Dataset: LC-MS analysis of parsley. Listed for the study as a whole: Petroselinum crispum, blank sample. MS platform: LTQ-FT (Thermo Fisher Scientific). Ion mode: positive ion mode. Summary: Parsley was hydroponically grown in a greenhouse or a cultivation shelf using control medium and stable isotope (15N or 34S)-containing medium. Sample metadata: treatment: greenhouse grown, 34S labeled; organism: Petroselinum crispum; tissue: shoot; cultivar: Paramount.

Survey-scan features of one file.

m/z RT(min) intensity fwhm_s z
519.1777 12.88 4.6e4 11 1
672.2550 12.88 4.4e4 7 -
618.2349 12.91 1.0e5 11 1
295.1022 12.91 2.9e4 13 -
285.1177 12.91 2.5e4 11 -
446.1867 12.91 2.1e4 14 -
783.2154 12.94 3.0e4 9 -
476.1971 12.94 2.3e4 16 -
276.1189 12.97 1.0e5 16 1
289.0912 12.97 5.5e4 11 -
1047.3016 12.97 3.1e4 32 1
325.1053 12.97 2.4e4 18 -
1189.4058 12.97 2.1e4 16 -
705.1850 12.99 9.0e4 26 1
1027.3559 12.99 5.5e4 24 -
581.5701 12.99 5.4e4 16 -
526.1810 12.99 4.8e4 20 -
847.2927 12.99 4.5e4 22 1
649.9857 12.99 4.5e4 18 -
613.8771 12.99 3.8e4 16 -
480.4302 12.99 3.5e4 14 -
690.6136 12.99 3.4e4 20 -
552.4921 12.99 3.3e4 14 -
409.2558 12.99 2.4e4 16 -
525.1217 13.02 9.5e4 18 1
526.1859 13.02 5.4e4 18 -
649.9896 13.02 4.6e4 14 -
307.1021 13.02 3.8e4 12 -
1381.1765 13.02 3.4e4 16 -
1104.9561 13.02 2.9e4 16 -
441.9944 13.02 2.7e4 26 -
504.1923 13.05 1.0e5 20 1
811.2713 13.05 5.2e4 14 1
361.1339 13.05 4.0e4 9 -
829.2827 13.05 2.9e4 16 1
846.3086 13.05 2.7e4 24 -
458.1785 13.05 2.3e4 13 -
289.0918 13.08 9.5e4 15 1
388.1812 13.11 8.7e4 22 -
687.1741 13.11 5.3e4 18 -
666.2451 13.11 5.1e4 18 1
581.5798 13.11 4.6e4 9 -
526.1933 13.11 4.3e4 17 -
613.8887 13.11 4.0e4 20 -
686.2431 13.11 3.8e4 32 -
384.1500 13.11 3.1e4 22 -
526.2039 13.11 2.9e4 15 -
1369.4720 13.11 2.9e4 20 1
1028.3592 13.11 2.8e4 18 -
552.5013 13.11 2.8e4 20 -
650.0148 13.11 2.4e4 7 -
363.0687 13.14 1.1e5 16 -
523.1869 13.14 5.4e4 22 1
361.1341 13.14 3.1e4 9 -
684.2555 13.17 9.3e4 24 1
581.5534 13.17 4.0e4 17 -
526.1645 13.17 3.8e4 19 -
1198.4144 13.17 2.0e4 18 2
867.2378 13.20 3.4e4 22 -
649.9735 13.20 3.3e4 13 -
1026.3720 13.20 3.0e4 32 -
613.8672 13.20 2.9e4 19 -
581.5635 13.24 4.1e4 19 -
480.4246 13.24 2.8e4 21 -
1104.9366 13.24 2.4e4 13 -
707.2215 13.24 2.0e4 33 -
690.6035 13.27 2.4e4 19 -
552.4894 13.27 2.4e4 16 -
593.1920 13.30 1.0e5 14 1
1065.3112 13.30 8.7e4 17 1
489.1925 13.30 8.2e4 31 1
1386.4995 13.30 4.0e4 17 1
736.6459 13.30 2.7e4 18 -
783.2164 13.30 2.3e4 18 1
883.2557 13.30 2.1e4 14 2
581.5399 13.33 2.7e4 8 -
526.1546 13.33 2.6e4 17 1
1407.4260 13.33 2.4e4 17 1
613.8427 13.33 2.4e4 19 -
690.5736 13.33 2.1e4 15 -
712.1991 13.37 3.2e4 14 2
1206.4348 13.37 2.9e4 23 1
193.0697 13.37 2.6e4 8 -
864.3186 13.40 6.5e4 23 1
885.2479 13.40 4.3e4 25 -
1227.3648 13.40 2.4e4 23 1
526.2001 13.43 4.4e4 29 -
183.0863 13.46 8.1e4 29 -
738.1504 13.46 5.1e4 19 1
231.0265 13.46 3.7e4 15 -
900.2028 13.46 2.3e4 12 1
588.0977 13.50 5.8e4 15 1
581.5795 13.50 3.2e4 21 -
649.9985 13.50 2.9e4 23 -
210.0970 13.53 2.9e4 17 -
231.0258 13.53 2.7e4 13 -
355.1230 13.53 2.2e4 15 -
234.0971 13.56 6.5e4 11 -
607.1712 13.56 3.4e4 15 1
613.8965 13.56 3.3e4 24 -
265.0141 13.59 2.2e4 15 -
255.0973 13.62 2.7e4 9 -
264.0194 13.62 2.6e4 11 -
725.2338 13.62 2.4e4 11 -
207.0498 13.71 3.3e4 13 -
225.0605 13.71 2.2e4 18 -
487.0691 13.74 4.2e4 13 -
256.0807 13.74 3.7e4 6 -
270.1181 13.74 2.5e4 16 -
343.1231 13.77 2.8e4 22 -
581.5886 13.81 4.9e4 29 -
207.0499 13.81 3.7e4 16 -
492.1920 13.81 3.1e4 20 -
513.1212 13.81 2.1e4 16 -
367.0997 13.83 2.6e4 14 -
582.1490 13.83 2.1e4 9 -
581.6120 13.86 5.8e4 9 -
480.4620 13.86 3.7e4 15 -
474.0661 13.86 3.5e4 7 -
409.2830 13.86 2.6e4 19 -
591.1527 13.86 2.5e4 7 -
570.2234 13.86 2.3e4 7 -
473.0897 13.86 2.3e4 9 -
502.2948 13.86 2.2e4 11 -
864.3181 13.89 9.0e4 7 1
459.1108 13.89 7.6e4 7 -
685.2388 13.89 6.9e4 5 -
1026.3708 13.89 6.0e4 7 -
234.0972 13.89 4.9e4 9 -
346.1705 13.89 3.6e4 11 -
885.2467 13.89 3.5e4 7 1
330.1392 13.89 3.1e4 10 -
355.1231 13.89 2.1e4 11 -
641.2493 13.92 1.1e5 7 -
622.2185 13.92 1.0e5 7 -
329.1440 13.92 6.2e4 7 1
820.3283 13.92 5.1e4 5 -
658.2754 13.92 3.1e4 13 -
270.1181 13.92 3.1e4 7 -
372.1500 13.92 2.3e4 10 -
368.1548 13.92 2.2e4 10 -
679.2044 13.92 2.1e4 12 -
638.2135 13.95 7.5e4 16 -
645.1634 13.95 7.2e4 14 -
662.2132 13.95 7.0e4 10 -
526.2116 13.95 6.4e4 10 -
581.5990 13.95 5.8e4 12 -
526.1968 13.95 5.7e4 5 -
284.0973 13.95 5.3e4 6 -
650.0201 13.95 5.3e4 10 -
613.9069 13.95 4.9e4 24 -
242.1232 13.95 4.8e4 14 -
659.1423 13.95 4.4e4 17 -
613.8934 13.95 4.1e4 5 -
690.6441 13.95 3.8e4 19 -
552.5202 13.95 3.7e4 28 -
736.6857 13.95 3.1e4 23 -
475.1651 13.95 3.0e4 8 -
814.2531 13.95 2.5e4 14 -
137.0804 13.95 2.5e4 13 -
342.1757 13.98 1.1e5 6 -
348.0702 13.98 1.1e5 8 -
621.1870 13.98 8.3e4 8 1
637.2182 13.98 7.6e4 8 -
622.2548 13.98 5.9e4 8 -
356.1184 13.98 5.4e4 14 -
177.0386 13.98 4.4e4 14 -
310.1129 13.98 4.4e4 6 -
789.2845 13.98 4.3e4 10 -
928.2703 13.98 4.1e4 6 -
396.1494 13.98 3.9e4 10 -
431.1751 13.98 3.5e4 10 -
358.1704 13.98 3.3e4 6 -
480.4379 13.98 3.2e4 27 -
425.0924 13.98 3.1e4 10 -
621.2232 13.98 2.9e4 8 -
409.2659 13.98 2.3e4 37 -
249.0599 13.98 2.0e4 14 -
738.2661 14.00 1.1e5 6 -
650.0091 14.00 1.1e5 8 -
480.4458 14.00 8.5e4 8 -
916.2869 14.00 7.8e4 8 -
380.1661 14.00 7.8e4 7 -
690.6336 14.00 7.7e4 8 -
736.6745 14.00 7.6e4 8 -
930.2660 14.00 6.8e4 7 -
552.5104 14.00 6.3e4 10 -
339.0920 14.00 6.1e4 14 -
484.1029 14.00 5.9e4 10 -
762.2645 14.00 5.9e4 8 -
384.1862 14.00 5.6e4 6 -
850.0108 14.00 5.2e4 12 -
340.1237 14.00 5.1e4 10 -
442.0108 14.00 5.0e4 10 -
480.4549 14.00 5.0e4 10 -
426.1964 14.00 4.9e4 4 -
560.1814 14.00 4.8e4 7 -
548.2541 14.00 4.7e4 6 -
577.2335 14.00 4.4e4 14 -
409.2703 14.00 4.4e4 8 -
444.2073 14.00 4.1e4 8 -
502.2834 14.00 4.0e4 12 -
1004.5495 14.00 3.9e4 8 -
386.1652 14.00 3.7e4 8 -
409.2773 14.00 3.6e4 10 -
335.0733 14.00 3.5e4 8 -
381.0449 14.00 3.5e4 8 -
442.0198 14.00 3.4e4 8 -
324.1287 14.00 3.4e4 9 -
954.2650 14.00 3.4e4 8 -
914.2868 14.00 3.4e4 8 -
334.8589 14.00 3.1e4 6 -
740.2550 14.00 2.7e4 8 -
343.1424 14.00 2.6e4 10 -
381.0520 14.00 2.6e4 10 -
218.0656 14.00 2.1e4 6 -
576.1503 14.02 9.8e4 8 -
646.1753 14.02 9.3e4 8 -
604.2014 14.02 9.1e4 7 -
366.1755 14.02 9.1e4 9 -
572.1668 14.02 7.5e4 7 -
574.1546 14.02 6.6e4 8 -
546.2027 14.02 6.0e4 7 -
356.1548 14.02 5.4e4 10 -
578.2023 14.02 5.1e4 7 -
530.1716 14.02 5.0e4 9 -
300.1649 14.02 4.7e4 9 -
398.2018 14.02 4.6e4 9 -
252.1076 14.02 4.3e4 11 -
789.2991 14.02 4.0e4 12 -
400.2173 14.02 3.9e4 7 -
632.1766 14.02 3.5e4 7 -
482.1071 14.02 2.3e4 10 -
290.1340 14.02 2.2e4 8 -
356.1913 14.05 9.3e4 9 -
526.1860 14.05 7.5e4 16 -
581.5736 14.05 7.1e4 25 -
652.2021 14.05 6.6e4 14 -
649.9963 14.05 6.2e4 12 -
314.1444 14.05 5.9e4 12 -
480.4317 14.05 5.2e4 13 -
736.6543 14.05 4.7e4 21 -
690.6206 14.05 4.7e4 14 -
286.1495 14.05 3.5e4 12 -
377.0478 14.05 3.5e4 14 -
390.1392 14.05 3.3e4 9 -
442.0028 14.05 2.9e4 21 -
409.2578 14.05 2.7e4 16 -
381.0361 14.05 2.7e4 14 -
502.2697 14.05 2.6e4 21 -
650.2062 14.05 2.4e4 16 -
460.1294 14.05 2.2e4 12 -
334.8501 14.05 2.0e4 14 -
460.2019 14.09 6.9e4 16 -
581.5669 14.09 6.6e4 18 -
526.1768 14.09 6.0e4 16 -
613.8741 14.09 4.8e4 16 -
480.4251 14.09 4.1e4 13 -
736.6432 14.09 4.0e4 14 -
552.4898 14.09 4.0e4 27 -
284.0974 14.09 3.9e4 11 -
305.0266 14.09 3.5e4 14 -
441.9914 14.09 3.1e4 9 -
409.2517 14.09 3.0e4 18 -
256.0815 14.09 2.2e4 11 -
649.9863 14.12 5.3e4 13 -
581.5574 14.12 3.0e4 18 -
441.9964 14.12 2.5e4 13 -
226.0920 14.12 2.4e4 15 -
183.0859 14.15 7.4e4 25 1
649.9705 14.15 2.6e4 21 -
242.9900 14.21 5.1e4 5 1
222.0598 14.21 3.5e4 9 -
581.5814 14.21 3.0e4 40 -
526.1926 14.21 2.8e4 34 -
237.0594 14.24 2.6e4 11 -
613.8920 14.24 2.6e4 17 -
183.0861 14.30 6.8e4 27 1
322.1130 14.37 6.1e4 23 1
447.0166 14.40 5.9e4 19 1
613.8634 14.40 2.2e4 12 -
242.9901 14.59 1.0e5 15 -
183.0860 14.59 4.6e4 31 1
649.9965 14.59 2.3e4 17 -
526.2052 14.68 2.2e4 23 -
581.5966 14.72 2.3e4 15 -
581.6078 14.75 2.2e4 12 -
382.0823 14.75 2.1e4 13 -
581.5890 14.78 2.4e4 37 -
183.0863 14.81 3.8e4 26 -
526.1971 14.81 2.3e4 31 -
581.5804 14.88 2.6e4 16 -
494.1698 14.88 2.6e4 20 1
650.0012 14.88 2.2e4 33 -
702.2653 14.95 3.8e4 88 -
723.1946 14.95 2.9e4 44 1
704.2234 14.95 2.4e4 65 1
382.0823 15.01 2.3e4 18 -
666.2444 15.01 2.2e4 43 1
581.5981 15.04 2.3e4 26 -
650.0257 15.08 2.1e4 36 -
183.0858 15.14 3.6e4 22 -
230.9900 15.22 6.5e4 17 1
361.1530 15.25 4.0e4 104 -
650.0142 15.29 2.1e4 30 -
230.9900 15.35 7.0e4 28 1
437.9722 15.35 2.1e4 22 -
210.0600 15.39 5.8e4 41 1
526.2175 15.39 2.1e4 28 -
581.6091 15.39 2.1e4 24 -
573.1059 15.42 3.7e4 45 -
589.0690 15.42 3.6e4 59 -
438.9801 15.42 3.2e4 32 -
423.0168 15.42 3.2e4 30 1
552.1765 15.45 3.9e4 44 1
409.0189 15.45 2.5e4 36 -
526.2229 15.45 2.2e4 11 -
210.0608 15.51 8.5e4 44 1
230.9897 15.82 3.1e4 12 -
210.0607 16.05 2.8e4 17 -
183.0862 16.19 4.2e4 59 -
183.0861 16.40 3.5e4 10 -
183.0858 16.57 3.3e4 40 1
183.0860 17.03 3.8e4 67 -
183.0860 17.17 3.8e4 61 1
183.0861 17.73 3.2e4 58 -
183.0858 18.87 2.7e4 42 -
524.1967 18.90 2.7e4 56 -
183.0857 19.01 2.5e4 35 -
183.0862 19.11 2.6e4 12 -
183.0859 19.59 2.8e4 42 -
183.0862 19.59 2.8e4 29 -
183.0859 19.98 2.6e4 37 -
522.2021 20.05 4.4e4 19 1
480.2069 20.30 3.3e4 16 1
183.0859 20.30 2.9e4 57 -
316.1599 20.33 5.8e4 20 1
284.0973 20.40 2.3e4 10 -
356.1184 20.43 5.7e4 10 1
607.2076 20.46 1.1e5 7 -
648.1713 20.46 1.1e5 5 -
624.2338 20.46 7.7e4 7 1
572.1667 20.46 6.9e4 5 -
606.2171 20.46 5.2e4 5 1
348.0701 20.46 4.8e4 5 -
638.2131 20.46 4.5e4 10 1
621.1868 20.46 3.7e4 8 1
578.2022 20.46 3.5e4 5 -
263.0872 20.46 3.0e4 10 -
339.0921 20.46 2.6e4 7 -
450.1803 20.46 2.1e4 7 -
286.1495 20.46 2.1e4 10 1
619.1659 20.49 6.5e4 8 -
617.1700 20.49 6.5e4 8 -
388.1433 20.49 4.1e4 8 -
930.2653 20.49 3.8e4 5 -
254.1233 20.49 2.7e4 10 -
386.1475 20.49 2.6e4 8 -
581.5758 20.49 2.5e4 10 -
740.2548 20.49 2.5e4 6 -
526.1892 20.49 2.2e4 10 -
649.9967 20.49 2.1e4 16 -
183.0859 20.52 2.5e4 81 1
222.0607 20.63 5.3e4 12 1
386.1076 20.69 1.0e5 16 1
210.0607 20.72 5.3e4 8 -
222.0607 20.76 5.9e4 12 1
438.9799 20.79 2.0e4 14 -
374.1077 20.83 4.0e4 21 1
437.9722 20.90 5.5e4 15 -
314.1442 20.93 6.1e4 17 1
478.1912 20.93 5.2e4 19 1
332.1336 21.29 8.5e4 19 1
183.0863 21.36 2.1e4 55 -
370.2068 21.50 2.7e4 23 1
256.1388 21.50 2.4e4 21 1
420.1859 21.50 2.2e4 21 -
226.1284 22.48 3.7e4 19 1
470.1074 22.48 3.4e4 11 1
226.1284 22.58 3.8e4 17 -
307.0786 22.76 2.5e4 30 -
411.2331 24.17 2.5e4 12 1
384.2222 24.27 5.1e4 10 1
650.0128 24.27 2.2e4 22 -
581.5785 24.31 2.4e4 17 -
526.1878 24.31 2.4e4 18 -
649.9983 24.34 2.2e4 17 -
382.2066 24.41 9.4e4 16 1
444.2432 24.48 2.3e4 24 1
182.0803 24.68 2.1e4 10 -
182.0808 24.71 4.1e4 8 -
581.5906 24.71 2.5e4 41 -
526.2029 24.71 2.2e4 39 -
182.0806 24.78 7.2e4 13 1
182.0810 24.82 7.2e4 15 1
572.1968 24.82 2.8e4 17 1
182.0812 24.85 7.5e4 10 1
351.1048 24.85 4.2e4 37 1
256.1389 24.85 3.3e4 17 1
546.2540 24.85 2.7e4 19 1
